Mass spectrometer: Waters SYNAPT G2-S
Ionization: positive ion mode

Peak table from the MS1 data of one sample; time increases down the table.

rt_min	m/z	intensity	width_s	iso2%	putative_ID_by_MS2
14.17	881.511	1.8e4	63	-	C45H79O13P [M+Na]+
14.17	907.526	7.6e3	33	-
14.17	383.329	3.3e3	104	-
14.17	578.519	2.3e3	61	-
14.17	643.527	9.2e2	104	-
14.17	338.341	7.3e2	29	-
14.17	788.594	6.7e2	46	-
14.17	929.512	5.8e2	36	-
14.17	741.638	4.6e2	12	-
14.17	299.258	4.6e2	48	-
14.21	897.484	6.7e3	63	25
14.21	909.540	5.5e3	47	-
14.21	766.651	3.7e3	79	-
14.21	923.498	3.5e3	33	39
14.21	549.485	1.9e3	61	-
14.21	927.716	1.3e3	65	-
14.21	652.534	1.3e3	44	-
14.21	361.272	9.5e2	29	-
14.21	657.232	8.8e2	41	-
14.21	656.505	8.0e2	67	-
14.21	614.487	7.6e2	38	-
14.21	884.535	7.2e2	16	-
14.21	768.655	6.7e2	77	-
14.21	860.516	6.1e2	22	-
14.21	787.518	5.9e2	83	-
14.21	657.508	5.7e2	12	-
14.21	841.516	5.7e2	34	-
14.21	771.508	5.6e2	23	-
14.21	618.516	5.6e2	40	-
14.21	871.731	5.6e2	71	-
14.21	698.585	5.5e2	25	-
14.21	895.468	4.9e2	22	-
14.21	887.729	4.7e2	45	-
14.21	930.752	4.5e2	21	-
14.21	838.633	4.5e2	18	-
14.26	626.519	2.1e4	42	-
14.26	857.511	7.4e3	25	-
14.26	859.527	6.0e3	16	12
14.26	810.519	4.2e3	48	-
14.26	885.542	3.7e3	48	-
14.26	836.536	2.7e3	29	-
14.26	343.294	2.5e3	96	-
14.26	812.537	2.2e3	43	20
14.26	904.586	2.2e3	14	-
14.26	604.539	1.2e3	25	-
14.26	696.573	1.2e3	41	-
14.26	963.786	1.2e3	20	-
14.26	903.491	1.2e3	47	-
14.26	430.387	1.1e3	23	-
14.26	922.764	1.0e3	16	-
14.26	927.732	9.9e2	38	-
14.26	792.667	9.3e2	41	-
14.26	846.466	9.1e2	45	-
14.26	911.722	9.0e2	20	-
14.26	761.510	8.4e2	25	-
14.26	367.334	8.2e2	50	-
14.26	124.964	8.2e2	75	-
14.26	948.791	6.9e2	19	-
14.26	931.520	6.3e2	71	-
14.26	769.499	6.1e2	16	-
14.26	906.770	5.4e2	14	-
14.26	880.581	5.1e2	27	-
14.26	881.596	5.0e2	16	-
14.26	917.585	4.7e2	38	-
14.26	951.722	4.5e2	19	-
14.30	575.501	5.9e4	28	14
14.30	873.484	2.6e3	25	21
14.30	649.516	2.5e3	67	-
14.30	807.494	1.2e3	61	-
14.30	337.272	1.0e3	52	-
14.30	653.544	9.1e2	38	-
14.30	589.480	8.0e2	96	-
14.30	611.499	6.7e2	58	-
14.30	845.611	6.6e2	21	-
14.30	340.291	6.6e2	33	-
14.30	613.515	6.2e2	77	-
14.30	926.537	5.9e2	31	-
14.30	325.214	5.7e2	19	-
14.30	953.728	5.7e2	14	-
14.30	843.591	5.3e2	49	-
14.30	540.445	4.5e2	16	-
14.33	682.522	1.2e3	42	-
14.33	771.607	1.0e3	59	-
14.33	615.491	9.8e2	36	-
14.33	819.508	6.4e2	34	-
14.33	710.136	6.3e2	52	-
14.33	483.366	5.8e2	18	-
14.33	611.351	4.5e2	16	-
14.36	537.485	1.7e3	21	-
14.36	879.490	8.8e2	23	-
14.36	409.257	7.7e2	52	-
14.36	760.507	7.5e2	32	-
14.36	943.705	7.0e2	13	-
14.36	468.375	6.9e2	46	-
14.36	904.506	5.8e2	18	-
14.36	627.364	5.5e2	19	-
14.36	823.473	4.6e2	25	-
14.43	688.152	2.6e3	36	-
14.43	672.524	4.5e2	19	-
14.49	365.275	1.0e3	9	-
14.49	365.105	8.0e2	9	-
14.49	395.250	6.7e2	11	-
14.52	1034.376	7.4e3	12	18
14.52	517.693	5.1e3	9	-
14.52	98.975	3.0e3	9	-
14.52	339.226	1.3e3	9	-
14.52	620.777	9.4e2	9	-
14.52	334.221	6.9e2	32	-
14.55	384.563	6.4e3	8	-
14.55	1020.362	2.4e3	6	-
14.55	136.061	1.6e3	8	-
14.59	768.119	5.0e4	8	-
14.59	428.035	6.9e3	10	-	C10H16N5O10P2+
14.59	261.126	2.9e3	6	-
14.59	159.059	2.3e3	6	-
14.62	759.226	5.7e3	7	-
14.62	380.117	4.3e3	7	-	C14H22NO11+
14.62	366.138	4.2e3	9	-
14.66	1139.337	1.4e3	12	-
14.85	1043.619	1.0e3	6	-
